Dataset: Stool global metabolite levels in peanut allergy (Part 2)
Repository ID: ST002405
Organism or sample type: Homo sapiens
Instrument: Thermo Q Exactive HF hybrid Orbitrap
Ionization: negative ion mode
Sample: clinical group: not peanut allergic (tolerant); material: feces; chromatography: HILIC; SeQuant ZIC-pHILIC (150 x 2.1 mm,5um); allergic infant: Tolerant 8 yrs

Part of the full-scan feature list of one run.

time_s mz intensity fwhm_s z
923 174.9828 1.1e5 6 -
924 175.0652 1.0e5 15 -
924 89.0383 4.5e4 15 -
924 96.9764 4.0e4 12 -
926 121.0287 1.2e5 38 -
927 93.0002 4.9e4 37 -
928 130.0865 1.8e5 106 -
929 105.9350 4.9e4 36 -
931 105.9352 4.9e4 12 -
931 129.0550 3.7e4 23 -
932 94.9628 4.5e4 28 -
932 93.0178 3.5e4 48 -
933 98.0237 3.5e4 67 -
936 96.9763 4.3e4 19 -
939 134.9604 1.6e5 84 -
939 122.9667 1.3e5 38 -
939 89.0083 4.3e4 23 -
940 91.0389 5.2e4 83 -
941 101.0234 5.6e4 53 -
945 89.0388 4.4e4 6 -
946 116.0708 1.4e5 152 -
950 117.0184 5.1e4 26 -
951 128.0346 3.9e4 17 -
952 87.0077 4.4e4 5 -
954 122.9667 1.4e5 20 -
954 105.9350 5.0e4 33 -
955 93.0003 5.4e4 157 -
956 89.0383 4.8e4 28 -
956 149.0602 3.7e4 57 -
956 94.9960 3.5e4 21 -
957 93.0178 3.6e4 15 -
961 96.9591 1.2e5 35 -
961 94.9632 4.0e4 10 -
965 122.9667 1.3e5 13 -
965 129.0550 3.7e4 20 -
967 121.0287 1.3e5 25 -
967 89.0080 4.6e4 27 -
976 338.1722 2.0e5 25 -
977 87.0077 5.4e4 57 -
977 94.9632 4.3e4 19 -
977 129.0550 3.8e4 73 -
980 117.0185 4.6e4 44 -
980 105.9350 3.9e4 15 -
981 197.0088 1.5e5 15 1
981 94.9919 3.6e4 20 -
982 143.1071 1.7e5 73 -
986 89.0387 4.6e4 14 -
989 281.1077 1.1e5 42 1
989 201.1353 5.0e4 20 -
989 115.0393 3.5e4 27 -
992 89.0081 4.6e4 8 -
992 94.9627 3.9e4 13 -
994 263.0972 4.5e4 46 -
995 96.9764 4.4e4 36 -
996 105.9350 4.9e4 35 -
996 101.0234 4.1e4 21 -
1001 89.0385 4.6e4 21 -
1003 203.1397 8.6e4 21 1
1008 121.0287 1.4e5 45 -
1013 94.9627 4.3e4 23 -
1013 91.0387 4.1e4 32 -
1016 122.9667 1.6e5 49 -
1016 94.9919 4.1e4 27 -
1017 117.0184 3.6e4 26 -
1020 105.9350 4.1e4 9 -
1023 122.9667 1.4e5 17 -
1029 95.9791 8.3e4 323 -
1032 94.9919 3.6e4 17 -
1034 89.0386 4.8e4 15 -
1034 101.0234 4.6e4 38 -
1034 96.9763 4.1e4 28 -
1034 94.9962 3.5e4 30 -
1035 116.9277 9.7e4 127 -
1038 89.0382 4.0e4 6 -
1038 89.0077 4.0e4 22 -
1039 94.9628 3.8e4 5 -
1039 117.0185 3.7e4 23 -
1040 91.0388 5.2e4 45 -
1041 209.0088 5.5e4 15 1
1043 122.9667 1.6e5 10 -
1043 121.0287 1.4e5 58 1
1046 287.1360 1.0e5 45 1
1048 89.0387 5.0e4 19 -
1049 129.0550 3.7e4 10 -
1052 117.0184 4.0e4 9 -
1052 93.0178 3.7e4 32 -
1053 94.9631 4.2e4 17 -
1056 246.1205 5.8e4 29 -
1058 183.1247 6.6e4 29 1
1063 172.9574 1.7e5 395 -
1063 89.0084 4.8e4 58 -
1069 122.9667 1.6e5 27 -
1071 94.9919 4.6e4 13 -
1073 88.0394 9.2e4 314 -
1075 96.9763 4.0e4 22 -
1078 93.0178 4.0e4 22 -
1080 116.0708 1.3e5 26 -
1080 105.9350 5.7e4 71 -
1080 101.0235 3.5e4 13 -
1081 122.9667 1.6e5 18 -
1081 87.0077 5.3e4 55 -
1082 317.1465 1.1e5 34 1
1088 89.0081 4.9e4 7 -
1089 101.0234 3.9e4 27 -
1090 115.0755 1.1e5 151 -
1092 91.0389 5.2e4 63 -
1092 94.9632 4.5e4 7 -
1093 89.0388 4.5e4 16 -
1094 93.0179 3.8e4 14 -
1097 89.0080 4.9e4 10 -
1098 122.9668 1.4e5 13 -
1098 94.9918 5.1e4 36 -
1101 89.0384 5.1e4 10 -
1106 235.9042 7.6e4 79 -
1107 89.0387 5.3e4 10 -
1107 338.8602 3.5e4 50 -
1107 202.9181 3.5e4 69 -
1108 343.2098 4.7e4 26 -
1108 96.9764 4.3e4 15 -
1112 105.9351 4.6e4 26 -
1112 89.0079 4.2e4 8 -
1113 89.0384 5.0e4 8 -
1115 93.0179 3.6e4 6 -
1116 116.0708 1.3e5 35 1
1117 89.0084 5.2e4 22 -
1117 91.0388 4.9e4 20 -
1118 94.9627 3.9e4 9 -
1122 87.0077 5.0e4 45 -
1122 96.9763 4.2e4 10 -
1124 394.8508 6.7e4 87 -
1124 291.8950 4.4e4 81 -
1124 341.8686 3.9e4 73 -
1125 122.9667 1.6e5 81 -
1125 334.8961 3.9e4 221 -
1125 115.0393 3.6e4 15 -
1125 252.8921 3.5e4 73 -
1126 89.0387 5.0e4 18 -
1126 112.9365 4.0e4 11 -
1126 285.8782 3.9e4 37 -
1127 228.9315 1.3e5 234 -
1127 328.8791 8.7e4 208 -
1127 308.8829 5.4e4 73 -
1127 256.8903 4.2e4 158 -
1129 162.9595 1.5e5 215 -
1129 294.9035 6.0e4 221 -
1129 117.0185 3.8e4 9 -
1130 288.8866 1.3e5 77 -
1130 116.0708 1.1e5 14 -
1130 262.9073 9.4e4 168 -
1131 255.9007 7.6e4 85 -
1131 89.0389 4.8e4 9 -
1134 89.0383 5.2e4 9 -
1138 89.0080 5.4e4 9 -
1139 101.0234 4.4e4 36 -
1139 105.9350 3.9e4 18 -
1140 94.9919 6.3e4 37 -
1141 89.0387 5.3e4 6 -
1144 93.0179 3.6e4 27 -
1144 96.9763 3.6e4 22 -
1148 124.9723 6.4e4 19 -
1150 89.0386 5.6e4 6 -
1150 117.0184 3.9e4 28 -
1150 94.9964 3.6e4 15 -
1153 87.0077 5.6e4 214 -
1153 101.0234 5.3e4 35 -
1153 93.0177 4.2e4 6 -
1155 91.0389 5.5e4 24 -
1157 219.0659 1.2e5 23 1
1157 89.0383 5.6e4 10 -
1157 105.9350 5.1e4 33 -
1157 291.0550 4.5e4 26 1
1157 121.0399 4.2e4 27 -
1157 174.9854 3.7e4 62 -
1157 94.9960 3.6e4 10 -
1158 229.0802 1.5e5 21 1
1158 251.0623 5.9e4 23 1
1158 313.1857 5.1e4 24 -
1158 129.0550 4.4e4 111 -
1158 128.0345 3.7e4 16 -
1159 185.0902 1.5e5 20 -
1159 230.0756 7.2e4 23 -
1159 319.0634 3.5e4 21 -
1160 153.1118 9.8e4 18 -
1160 285.0380 7.8e4 28 1
1160 76.9689 5.2e4 544 -
1160 357.0266 4.7e4 32 -
1160 96.9764 4.6e4 21 -
1161 145.1295 4.2e4 16 -
1161 145.0665 3.8e4 20 -
1163 74.9897 6.3e4 151 -
1163 351.0097 5.4e4 34 -
1163 117.0184 4.2e4 11 -
1163 391.0024 3.7e4 40 -
1167 116.0708 1.3e5 125 -
1168 111.0191 3.7e4 33 -
1168 128.0344 3.6e4 6 -
1169 93.0178 4.5e4 25 -
1169 117.0184 3.5e4 16 -
1172 130.0866 1.9e5 428 1
1172 89.0083 5.6e4 16 -
1172 94.9625 4.0e4 20 -
1172 96.9763 3.7e4 9 -
1173 96.9591 5.5e4 99 -
1175 101.0234 3.8e4 24 -
1177 121.0287 1.5e5 193 -
1177 105.9349 4.6e4 17 -
1179 94.9919 7.3e4 38 -
1179 89.0383 5.3e4 5 -
1179 91.0389 5.1e4 21 -
1185 101.0598 1.4e5 84 -
1187 89.0385 5.6e4 13 -
1188 116.9277 7.7e4 19 -
1188 93.0178 3.7e4 9 -
1189 117.0185 3.7e4 27 -
1192 101.0234 3.9e4 23 -
1193 89.0080 5.3e4 13 -
1195 122.9667 1.5e5 10 -
1195 129.0550 4.4e4 9 -
1198 96.9764 3.7e4 27 -
1199 89.0386 5.6e4 44 -
1199 91.0388 5.2e4 13 -
1204 115.0756 1.1e5 158 -
1204 101.0234 4.3e4 30 -
1207 96.9591 4.5e4 82 -
1208 105.9350 5.1e4 28 -
1209 89.0382 3.9e4 14 -
1209 93.0179 3.6e4 19 -
1212 89.0085 5.4e4 11 -
1212 94.9631 4.7e4 31 -
1212 117.0184 3.6e4 9 -
1212 145.0500 3.5e4 17 -
1220 117.0185 4.4e4 17 -
1220 129.0550 4.3e4 25 -
1220 105.9350 4.0e4 15 -
1220 195.0858 3.9e4 24 -
1228 91.0389 5.9e4 34 -
1230 89.0384 5.6e4 16 -
1230 89.0079 5.4e4 29 -
1230 105.9350 5.2e4 10 -
1233 129.0550 3.9e4 14 -
1238 101.0235 4.1e4 30 -
1239 94.9632 4.4e4 34 -
1240 89.0084 5.5e4 13 -
1240 75.0076 4.1e4 533 -
1242 129.0551 4.5e4 15 -
1243 91.0388 5.0e4 17 -
1248 194.9054 3.7e4 127 -
1248 96.9764 3.6e4 15 -
1250 117.0185 3.7e4 25 -
1252 105.9350 4.0e4 19 -
1253 143.1071 1.8e5 432 -
1253 166.0537 9.8e4 314 -
1253 116.9277 8.3e4 90 -
1253 91.0389 6.1e4 5 -
1255 129.0550 4.5e4 9 -
1255 101.0234 4.5e4 29 -
1255 96.9764 3.5e4 13 -
1258 105.9349 3.7e4 10 -
1260 91.0388 5.6e4 9 -
1266 101.0234 3.8e4 39 -
1267 94.9626 4.1e4 21 -
1267 391.8421 4.0e4 24 -
1267 96.9764 3.9e4 17 -
1269 89.0080 5.8e4 14 -
1273 93.0179 4.1e4 45 -
1274 116.0708 1.2e5 30 -
1276 129.0550 4.3e4 22 -
1279 89.0085 5.3e4 12 -
1280 91.0389 5.2e4 23 -
1285 89.0387 5.6e4 13 -
1287 129.0549 4.8e4 47 -
1287 93.0178 3.7e4 10 -
1288 101.0598 1.3e5 255 -
1293 91.0389 4.5e4 8 -
1293 128.0346 3.6e4 23 -
1297 105.9350 4.6e4 20 -
1297 101.0234 3.6e4 29 -
1302 122.9668 1.5e5 107 -
1302 96.9763 3.9e4 16 -
1302 178.9505 3.6e4 147 -
1304 89.0080 6.0e4 25 -
1306 94.9628 4.2e4 18 -
1306 116.9277 3.9e4 20 -
1306 117.0185 3.6e4 20 -
1308 105.9350 5.0e4 30 -
1308 96.9591 3.8e4 104 -
1309 122.9667 1.4e5 19 -
1309 388.8340 5.2e4 269 -
1309 93.0178 3.9e4 24 -
1310 166.0537 8.7e4 43 -
1313 96.9763 4.4e4 19 -
1315 89.0388 5.9e4 15 -
1317 94.9632 4.3e4 13 -
1322 89.0083 5.7e4 5 -
1326 166.0538 8.3e4 8 -
1330 89.0389 5.2e4 8 -
1331 101.0234 3.7e4 24 -
1334 89.0383 5.7e4 10 -
1335 93.0179 3.8e4 19 -
1338 129.0550 3.9e4 15 -
1340 89.0081 5.9e4 26 -
1340 105.9350 4.0e4 12 -
1340 94.9627 4.0e4 13 -
1343 96.9764 4.2e4 25 -
1348 94.9919 1.8e5 108 -
1348 94.9631 4.5e4 18 -
1352 87.0077 4.8e4 25 -
1352 129.0550 4.7e4 43 -
1352 105.9350 4.2e4 31 -
1356 122.9668 1.5e5 38 -
1356 338.8600 6.4e4 269 -
1356 89.0084 6.1e4 26 -
1357 94.9629 3.6e4 9 -
1359 116.9276 4.4e4 26 -
1360 89.0388 5.9e4 25 -
1361 73.0284 1.8e5 16 -
1361 101.0234 4.0e4 22 -
1363 95.9791 6.7e4 54 -
1363 91.0389 5.9e4 94 -
1365 121.0287 1.4e5 166 -
1365 93.0178 3.6e4 44 -
1369 73.0284 1.7e5 8 -
1369 94.9632 4.4e4 10 -
1373 115.0392 3.5e4 18 -
1374 87.0077 4.4e4 8 -
1377 105.9350 4.4e4 12 -
1379 122.9667 1.4e5 12 -
1381 89.0383 5.4e4 13 -
1381 101.0234 3.5e4 26 -
1389 89.0384 6.0e4 12 -
1391 105.9350 3.8e4 16 -
1393 129.0550 4.1e4 17 -
1395 89.0080 6.2e4 13 -
1395 96.9591 3.8e4 25 -
1398 89.0084 5.9e4 10 -
1398 94.9627 4.3e4 17 -
1399 93.0178 4.5e4 25 -
1399 116.9277 3.7e4 9 -
1401 89.0389 5.3e4 6 -
1402 116.0708 1.1e5 124 1
1403 95.9791 5.5e4 8 -
1405 255.9006 1.3e5 291 -
1406 116.9277 4.0e4 21 -
1407 235.9042 1.4e5 291 1
1407 166.0537 9.3e4 111 -
1407 190.9182 3.7e4 123 -
1408 101.0234 3.9e4 19 -
1410 88.0394 7.8e4 287 1
1410 129.0550 4.3e4 32 -
1410 96.9763 3.7e4 10 -
1411 305.8744 6.6e4 269 -
1411 91.0389 6.4e4 49 -
1411 358.8562 5.2e4 197 -
1411 94.9630 4.7e4 32 -
1411 105.9351 4.1e4 26 -
1420 89.0080 5.8e4 12 -
1420 101.0235 3.5e4 23 -
1424 96.9591 3.5e4 40 -
1427 94.9632 4.3e4 8 -
1428 73.0284 2.0e5 137 -
1428 105.9350 3.7e4 12 -
1429 93.0178 4.3e4 36 -
1430 202.9181 5.7e4 280 -
1432 128.0345 3.8e4 13 -
1434 89.0383 6.1e4 9 -
1436 101.0234 3.6e4 22 -
1438 89.0387 6.3e4 10 -
1439 93.0179 3.7e4 9 -
1443 128.0345 4.0e4 25 -
1445 129.0550 4.4e4 14 -
1445 322.8621 4.3e4 322 -
1445 105.9350 4.3e4 19 -
1446 89.0384 6.0e4 8 -
1448 130.0866 1.7e5 57 -
1448 121.0287 1.5e5 60 -
1448 115.0756 1.1e5 211 -
1450 105.9350 4.4e4 17 -
1450 94.9627 4.1e4 13 -
1456 93.0179 4.4e4 21 -
1458 105.9350 3.7e4 10 -
1459 89.0388 6.0e4 8 -
1460 129.0549 4.9e4 14 -
1460 75.0076 3.6e4 130 -
1461 285.8781 6.8e4 252 -
1461 89.0381 5.2e4 16 -
1463 101.0234 3.8e4 26 -
1465 256.8904 7.2e4 318 -
1465 91.0388 6.7e4 47 -
1465 232.8957 5.8e4 261 -
1470 105.9351 3.7e4 13 -
1471 93.0178 3.6e4 12 -
1472 89.0082 6.6e4 33 -
1477 262.9073 1.0e5 391 -
1479 288.8866 1.7e5 342 -
1479 252.8922 6.7e4 261 -
1479 96.9591 4.0e4 48 -
1479 178.9505 3.6e4 264 -
1480 166.0537 8.6e4 185 -
1480 89.0084 6.3e4 30 -
1480 172.9574 6.0e4 8 -
